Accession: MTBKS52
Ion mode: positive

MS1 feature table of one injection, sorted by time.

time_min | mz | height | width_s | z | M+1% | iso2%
17.37 | 678.714 | 2.0e1 | 5 | - | - | -
17.37 | 617.606 | 9.1e0 | 8 | - | - | -
17.38 | 610.622 | 2.3e1 | 4 | - | - | -
17.39 | 582.597 | 3.0e1 | 4 | - | - | -
17.39 | 265.965 | 2.6e1 | 10 | - | - | -
17.39 | 605.576 | 1.7e1 | 5 | - | - | -
17.39 | 158.962 | 2.0e1 | 4 | - | - | -
17.39 | 548.504 | 1.6e1 | 6 | - | - | -
17.39 | 393.301 | 8.1e0 | 5 | - | - | -
17.39 | 640.574 | 7.1e0 | 4 | - | - | -
17.40 | 273.175 | 4.0e1 | 4 | - | - | -
17.40 | 226.959 | 3.4e1 | 8 | - | - | -
17.40 | 443.339 | 2.3e1 | 4 | - | - | -
17.40 | 593.564 | 2.1e1 | 4 | - | - | -
17.40 | 532.489 | 1.9e1 | 3 | - | - | -
17.40 | 649.650 | 1.7e1 | 4 | - | - | -
17.40 | 587.538 | 1.3e1 | 6 | - | - | -
17.41 | 564.548 | 2.9e1 | 4 | - | - | -
17.41 | 716.694 | 9.1e0 | 5 | - | - | -
17.42 | 578.561 | 3.4e1 | 3 | - | - | -
17.42 | 638.658 | 2.0e1 | 5 | - | - | -
17.42 | 635.631 | 1.9e1 | 9 | - | - | -
17.42 | 250.176 | 1.4e1 | 8 | - | - | -
17.43 | 580.577 | 3.5e1 | 7 | - | - | -
17.43 | 554.572 | 2.5e1 | 3 | - | - | -
17.43 | 129.992 | 2.4e1 | 18 | - | - | -
17.43 | 553.568 | 2.0e1 | 7 | - | - | -
17.43 | 607.595 | 1.9e1 | 4 | - | - | -
17.43 | 652.656 | 1.6e1 | 7 | - | - | -
17.43 | 677.682 | 1.1e1 | 6 | - | - | -
17.43 | 157.088 | 1.1e1 | 4 | - | - | -
17.44 | 590.577 | 3.0e1 | 8 | - | - | -
17.44 | 217.110 | 2.6e1 | 5 | - | - | -
17.44 | 595.606 | 1.9e1 | 4 | - | - | -
17.44 | 229.141 | 1.7e1 | 5 | - | - | -
17.44 | 236.976 | 1.3e1 | 3 | - | - | -
17.44 | 549.518 | 1.2e1 | 6 | - | - | -
17.45 | 646.641 | 2.6e1 | 5 | - | - | -
17.45 | 642.608 | 1.4e1 | 6 | - | - | -
17.45 | 567.563 | 1.3e1 | 7 | - | - | -
17.45 | 301.163 | 1.2e1 | 5 | - | - | -
17.45 | 112.114 | 1.1e1 | 8 | - | - | -
17.45 | 651.679 | 1.1e1 | 6 | - | - | -
17.45 | 510.494 | 2.2e1 | 8 | - | - | -
17.45 | 624.667 | 1.9e1 | 4 | - | - | -
17.45 | 522.511 | 1.9e1 | 5 | - | - | -
17.45 | 393.306 | 1.1e1 | 4 | - | - | -
17.45 | 707.504 | 1.0e1 | 5 | - | - | -
17.46 | 250.183 | 1.1e1 | 6 | - | - | -
17.46 | 570.618 | 7.1e0 | 3 | - | - | -
17.47 | 538.536 | 3.0e1 | 5 | - | - | -
17.47 | 339.348 | 2.1e1 | 7 | - | - | -
17.47 | 586.522 | 1.6e1 | 6 | - | - | -
17.48 | 608.613 | 3.7e1 | 8 | - | - | -
17.48 | 620.610 | 3.6e1 | 6 | - | - | -
17.48 | 606.615 | 3.5e1 | 4 | - | - | -
17.48 | 568.586 | 2.9e1 | 15 | - | - | -
17.48 | 662.673 | 2.4e1 | 6 | - | - | -
17.48 | 656.608 | 1.5e1 | 4 | - | - | -
17.48 | 569.607 | 9.1e0 | 6 | - | - | -
17.49 | 634.628 | 3.2e1 | 4 | - | - | -
17.49 | 265.970 | 2.3e1 | 3 | - | - | -
17.49 | 484.493 | 1.3e1 | 7 | - | - | -
17.49 | 619.437 | 1.2e1 | 6 | - | - | -
17.49 | 617.588 | 1.0e1 | 5 | - | - | -
17.50 | 589.553 | 1.5e1 | 6 | - | - | -
17.50 | 619.621 | 1.2e1 | 2 | - | - | -
17.50 | 528.551 | 1.1e1 | 4 | - | - | -
17.50 | 552.555 | 3.6e1 | 9 | - | - | -
17.50 | 640.627 | 1.2e1 | 3 | - | - | -
17.50 | 102.080 | 9.1e0 | 4 | - | - | -
17.51 | 650.662 | 2.5e1 | 5 | - | - | -
17.51 | 526.537 | 2.5e1 | 6 | - | - | -
17.51 | 215.131 | 2.2e1 | 10 | - | - | -
17.51 | 536.516 | 2.0e1 | 9 | - | - | -
17.51 | 595.618 | 1.7e1 | 3 | - | - | -
17.51 | 441.295 | 7.0e0 | 4 | - | - | -
17.51 | 407.321 | 5.4e0 | 4 | - | - | -
17.52 | 566.567 | 3.9e1 | 8 | - | - | -
17.52 | 618.602 | 2.8e1 | 16 | - | - | -
17.52 | 660.643 | 2.5e1 | 7 | - | - | -
17.52 | 638.658 | 2.1e1 | 9 | - | - | -
17.52 | 147.936 | 1.5e1 | 9 | - | - | -
17.52 | 124.082 | 5.7e0 | 5 | - | - | -
17.53 | 592.594 | 3.0e1 | 5 | 1 | 53 | -
17.53 | 576.551 | 2.8e1 | 6 | - | - | -
17.53 | 649.648 | 1.6e1 | 4 | - | - | -
17.53 | 454.446 | 7.1e0 | 4 | - | - | -
17.54 | 592.576 | 3.8e1 | 7 | - | - | -
17.54 | 594.604 | 3.3e1 | 5 | - | - | -
17.54 | 413.276 | 3.0e1 | 4 | - | - | -
17.54 | 579.567 | 2.0e1 | 4 | - | - | -
17.54 | 642.620 | 1.6e1 | 5 | - | - | -
17.54 | 414.271 | 1.2e1 | 4 | - | - | -
17.55 | 560.517 | 1.7e1 | 6 | - | - | -
17.56 | 606.606 | 3.8e1 | 5 | - | - | -
17.56 | 505.466 | 8.1e0 | 5 | - | - | -
17.56 | 217.106 | 3.0e1 | 9 | - | - | -
17.56 | 596.618 | 2.8e1 | 4 | - | - | -
17.56 | 141.964 | 1.4e1 | 5 | - | - | -
